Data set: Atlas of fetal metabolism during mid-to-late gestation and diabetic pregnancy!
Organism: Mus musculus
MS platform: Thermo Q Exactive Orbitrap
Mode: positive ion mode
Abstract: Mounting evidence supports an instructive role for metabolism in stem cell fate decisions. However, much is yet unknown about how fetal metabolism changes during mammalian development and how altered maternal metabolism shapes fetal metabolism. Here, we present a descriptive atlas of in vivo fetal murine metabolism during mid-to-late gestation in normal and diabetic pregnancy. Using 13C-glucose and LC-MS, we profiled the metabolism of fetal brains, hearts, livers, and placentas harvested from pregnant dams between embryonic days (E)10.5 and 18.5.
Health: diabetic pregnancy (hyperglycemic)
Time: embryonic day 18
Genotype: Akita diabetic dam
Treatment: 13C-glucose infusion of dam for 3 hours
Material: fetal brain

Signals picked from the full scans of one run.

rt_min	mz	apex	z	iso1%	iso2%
23.05	166.122	9.2e3	-	-	-
23.11	220.132	9.7e4	1	17	-
23.11	202.122	8.1e4	-	-	-
23.11	181.169	1.7e4	-	-	-
23.11	195.185	1.7e4	-	-	-
23.11	147.076	1.7e4	-	-	-
23.11	195.113	1.3e4	-	-	-
23.11	139.123	9.0e3	-	-	-
23.11	250.190	7.9e3	-	-	-
23.16	158.096	3.2e4	-	-	-
23.16	226.158	2.0e4	-	-	-
23.16	132.076	1.7e4	-	-	-
23.16	614.569	1.0e4	-	-	-
23.16	217.081	5.6e3	-	-	-
23.16	285.289	5.3e3	-	-	-
23.22	218.211	6.9e4	-	-	-
23.22	122.060	4.9e4	-	-	-
23.22	144.080	2.1e4	-	-	-
23.22	219.148	9.4e3	-	-	-
23.28	184.169	1.8e4	-	-	-
23.28	138.066	1.6e4	-	-	-
23.28	164.970	1.0e4	-	-	-
23.28	308.090	9.1e3	-	-	-
23.28	198.055	7.9e3	-	-	-
23.28	130.065	6.6e3	-	-	-
23.34	147.055	6.6e3	-	-	-
23.34	642.600	6.0e3	-	-	-
23.40	188.947	6.2e3	-	-	-
23.40	218.110	4.0e3	-	-	-
23.46	136.112	8.6e3	-	-	-
23.46	298.345	6.1e3	-	-	-
23.46	258.278	4.5e3	-	-	-
23.52	180.981	1.8e4	-	-	-
23.52	156.990	6.0e3	-	-	-
23.52	129.066	3.6e3	-	-	-
23.58	154.990	2.8e4	-	-	-
23.58	212.174	2.4e4	-	-	-
23.58	200.967	2.3e4	-	-	-
23.58	196.016	9.4e3	-	-	-
23.58	270.314	7.8e3	-	-	-
23.58	151.032	6.3e3	-	-	-
23.58	170.997	5.7e3	-	-	-
23.64	214.983	1.9e4	-	-	-
23.64	186.952	1.5e4	-	-	-
23.70	213.195	3.5e3	-	-	-
23.76	366.072	5.3e3	-	-	-
23.76	85.051	4.6e3	-	-	-
23.76	166.966	4.1e3	-	-	-
23.76	295.972	3.8e3	-	-	-
23.82	242.283	2.4e4	1	19	-
23.82	224.907	4.5e3	-	-	-
23.88	214.252	1.8e4	-	-	-
23.88	202.963	9.2e3	-	-	-
23.94	193.001	1.1e5	-	-	-
23.94	178.986	5.0e4	-	-	-
23.94	194.997	4.0e4	-	-	-
23.94	210.028	1.5e4	-	-	-
23.94	171.120	5.8e3	-	-	-
24.00	169.001	1.3e4	-	-	-
24.00	181.996	1.0e4	-	-	-
24.00	216.979	7.5e3	-	-	-
24.00	183.017	4.8e3	-	-	-
24.06	207.017	1.4e4	-	-	-
24.06	216.942	4.1e3	-	-	-
24.06	421.320	3.8e3	-	-	-
24.12	194.005	6.8e3	-	-	-
24.12	212.024	6.6e3	-	-	-
24.12	209.012	5.7e3	-	-	-
24.12	322.035	5.6e3	-	-	-
24.12	196.994	5.6e3	-	-	-
24.12	181.014	5.0e3	-	-	-
24.12	342.168	4.3e3	-	-	-
24.12	241.179	4.3e3	-	-	-
24.12	188.164	3.9e3	-	-	-
24.12	254.149	3.7e3	-	-	-
24.18	196.012	1.5e4	-	-	-
24.18	212.074	1.4e4	-	-	-
24.18	212.116	1.2e4	-	-	-
24.18	244.262	4.4e3	-	-	-
24.18	229.179	4.0e3	-	-	-
24.24	198.008	5.8e3	-	-	-
24.30	399.211	5.4e3	-	-	-
24.30	179.106	4.7e3	-	-	-
24.30	468.387	4.0e3	-	-	-
24.42	161.117	4.2e3	-	-	-
24.48	391.959	7.7e3	-	-	-
24.48	139.987	4.4e3	-	-	-
24.48	185.128	4.2e3	-	-	-
24.54	225.195	4.5e3	-	-	-
24.54	245.210	4.3e3	-	-	-
24.60	171.102	6.7e3	-	-	-
24.60	91.055	4.0e3	-	-	-
24.66	215.157	4.0e3	-	-	-
24.66	257.098	3.9e3	-	-	-
24.78	218.109	4.3e3	-	-	-
24.96	212.127	2.5e4	-	-	-
24.96	171.120	7.0e3	-	-	-
24.96	258.278	6.0e3	-	-	-
24.96	198.148	4.7e3	-	-	-
24.96	230.130	4.5e3	-	-	-
24.96	164.107	4.3e3	-	-	-
24.96	129.091	4.1e3	-	-	-
25.02	212.064	9.0e3	-	-	-
25.02	241.215	5.4e3	-	-	-
25.02	323.169	5.3e3	-	-	-
25.02	138.055	4.8e3	-	-	-
25.02	202.122	4.6e3	-	-	-
25.02	111.080	4.6e3	-	-	-
25.02	294.132	4.5e3	-	-	-
25.02	138.091	4.2e3	-	-	-
25.02	260.148	4.1e3	-	-	-
25.02	199.096	4.1e3	-	-	-
25.08	212.011	2.0e4	-	-	-
25.08	194.153	1.2e4	-	-	-
25.08	195.137	5.2e3	-	-	-
25.08	269.210	4.9e3	-	-	-
25.08	211.143	4.5e3	-	-	-
25.08	280.153	4.1e3	-	-	-
25.14	137.025	4.5e3	-	-	-
25.20	226.159	4.8e3	-	-	-
25.20	410.183	4.2e3	-	-	-
25.26	341.217	6.9e3	-	-	-
25.26	409.243	6.9e3	-	-	-
25.26	179.106	4.2e3	-	-	-
25.32	212.051	8.4e3	-	-	-
25.32	171.102	6.1e3	-	-	-
25.32	238.199	4.2e3	-	-	-
25.38	230.247	5.5e4	1	14	-
25.38	171.119	7.7e3	-	-	-
25.38	424.361	5.0e3	-	-	-
25.38	167.081	4.4e3	-	-	-
25.44	129.091	4.6e3	-	-	-
25.44	231.050	4.2e3	-	-	-
25.50	468.387	5.7e3	-	-	-
25.50	141.065	4.8e3	-	-	-
25.55	117.091	5.3e3	-	-	-
25.61	304.299	1.6e4	-	-	-
25.61	298.273	4.8e3	-	-	-
25.67	247.226	5.0e3	-	-	-
25.73	327.076	6.2e3	-	-	-
25.79	342.168	4.9e3	-	-	-
25.79	209.059	4.9e3	-	-	-
25.79	241.144	4.7e3	-	-	-
25.79	324.143	4.0e3	-	-	-
25.85	212.060	2.4e4	-	-	-
25.85	154.990	2.1e4	-	-	-
25.85	168.138	5.2e3	-	-	-
25.85	199.096	4.6e3	-	-	-
25.85	190.143	4.5e3	-	-	-
25.91	212.130	2.7e4	-	-	-
25.91	202.216	2.4e4	-	-	-
25.91	383.202	4.9e3	-	-	-
25.91	230.117	4.7e3	-	-	-
25.91	229.179	4.2e3	-	-	-
25.97	241.179	5.2e3	-	-	-
26.02	490.978	5.9e3	-	-	-
26.02	257.098	5.1e3	-	-	-
26.02	138.055	4.8e3	-	-	-
26.02	110.060	4.7e3	-	-	-
26.02	230.210	4.0e3	-	-	-
26.08	171.120	7.5e3	-	-	-
26.08	116.107	4.6e3	-	-	-
26.14	245.210	4.5e3	-	-	-
26.20	212.064	1.2e4	-	-	-
26.20	89.071	4.8e3	-	-	-
26.20	211.096	4.7e3	-	-	-
26.20	152.070	4.3e3	-	-	-
26.20	226.159	4.0e3	-	-	-
26.25	228.268	9.1e3	-	-	-
26.25	155.142	4.7e3	-	-	-
26.25	179.106	4.7e3	-	-	-
26.25	134.071	4.2e3	-	-	-
26.31	194.153	7.6e3	-	-	-
26.37	319.165	4.6e3	-	-	-
26.37	117.091	4.4e3	-	-	-
26.37	204.086	4.3e3	-	-	-
26.43	212.010	1.2e4	-	-	-
26.43	134.081	4.5e3	-	-	-
26.49	91.054	6.0e3	-	-	-
26.49	213.195	5.1e3	-	-	-
26.66	424.184	5.4e3	-	-	-
26.66	174.185	4.6e3	-	-	-
26.71	158.190	3.6e4	-	-	-
26.71	200.237	9.3e3	-	-	-
26.71	240.135	4.7e3	-	-	-
26.77	214.216	7.6e3	-	-	-
26.77	171.104	6.5e3	-	-	-
26.77	309.179	4.1e3	-	-	-
26.83	327.076	6.4e3	-	-	-
26.83	173.128	4.4e3	-	-	-
26.83	138.054	4.2e3	-	-	-
26.89	212.050	1.0e4	-	-	-
26.89	171.053	6.1e3	-	-	-
26.89	224.091	5.1e3	-	-	-
26.89	113.060	4.9e3	-	-	-
26.89	241.179	4.7e3	-	-	-
26.94	186.221	3.9e4	-	-	-
26.94	408.367	4.9e3	-	-	-
26.94	211.143	4.7e3	-	-	-
26.94	210.185	4.4e3	-	-	-
